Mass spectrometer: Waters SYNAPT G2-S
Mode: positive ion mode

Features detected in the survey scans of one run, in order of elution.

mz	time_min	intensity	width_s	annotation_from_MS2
291.136	0.08	6.1e2	1
446.267	0.09	8.4e2	4
491.276	0.11	7.9e2	5
229.050	0.12	6.6e2	4
205.161	0.12	5.1e2	1
205.162	0.22	5.9e2	4
345.282	0.23	4.6e2	4
446.266	0.26	5.3e2	5
175.625	0.28	5.3e2	4
344.279	0.29	1.6e3	24
331.213	0.31	4.8e2	4
447.265	0.31	4.5e2	1
291.137	0.35	6.8e2	3
446.268	0.36	6.3e2	3
147.011	0.36	6.9e2	2
205.163	0.37	6.4e2	1
229.050	0.39	1.0e3	4
447.251	0.39	8.9e2	9
491.277	0.41	9.6e2	12
447.253	0.42	8.0e2	4
205.162	0.43	7.1e2	1
175.625	0.55	5.1e2	1
491.277	0.57	7.3e2	3
175.625	0.59	4.7e2	2
446.267	0.61	5.4e2	2
491.275	0.62	6.6e2	3
175.625	0.62	4.8e2	1
446.265	0.69	4.6e2	4
491.277	0.72	7.0e2	6
147.010	0.72	5.6e2	1
291.137	0.74	6.5e2	1
175.625	0.74	5.0e2	4
331.213	0.76	6.4e2	1
447.251	0.77	8.4e2	5
491.277	0.77	6.8e2	2
205.163	0.78	5.4e2	2
274.180	0.79	4.6e2	1
229.050	0.83	9.2e2	1
147.011	0.87	5.3e2	3
446.265	0.91	5.7e2	2
291.136	0.98	7.3e2	1
175.626	0.99	5.1e2	1
205.162	1.03	4.6e2	2
147.011	1.06	6.1e2	1
175.625	1.14	5.3e2	4
229.050	1.15	7.3e2	1
446.266	1.17	5.0e2	4
205.163	1.20	4.8e2	5
147.011	1.21	4.5e2	3
204.123	1.22	4.6e2	4
229.050	1.26	6.3e2	8
147.011	1.28	5.2e2	3
446.266	1.29	6.0e2	3
171.149	1.31	4.8e2	1
491.277	1.32	7.9e2	9
447.251	1.36	8.0e2	4
291.137	1.36	6.2e2	2
491.281	1.38	5.8e2	2
205.163	1.42	6.1e2	1
229.051	1.46	6.7e2	2
98.976	1.47	9.6e2	5
136.062	1.57	4.6e3	3	C5H6N5+
268.104	1.58	8.4e2	5
205.163	1.58	5.4e2	2
447.250	1.62	7.8e2	7
175.625	1.65	4.8e2	1
447.253	1.66	8.1e2	1
446.266	1.66	4.6e2	8
345.281	1.69	4.6e2	2
447.253	1.71	5.5e2	2
229.049	1.71	7.7e2	2
446.266	1.71	6.5e2	2
344.279	1.73	1.6e3	11
491.273	1.80	6.4e2	1
446.267	1.83	6.0e2	2
205.162	1.83	5.8e2	1
147.011	1.84	6.2e2	1
175.626	1.86	6.0e2	1
158.996	1.89	4.7e2	1
291.137	1.90	5.8e2	4
111.092	1.92	4.6e2	1
175.627	1.92	5.3e2	1
446.269	1.93	4.8e2	3
175.626	1.94	5.3e2	6
229.050	1.95	8.2e2	7
331.211	1.95	4.6e2	2
140.002	1.96	5.1e2	2
491.277	2.01	7.9e2	4
447.251	2.02	8.1e2	7
446.267	2.09	5.5e2	4
175.625	2.09	4.7e2	4
311.008	2.10	9.1e2	3
538.969	2.10	6.5e2	3
250.949	2.10	5.8e2	3
344.985	2.10	5.8e2	4
446.846	2.10	4.8e2	4
340.881	2.10	4.8e2	3
186.995	2.12	8.2e3	3
268.998	2.12	7.1e3	3
128.954	2.12	4.4e3	4
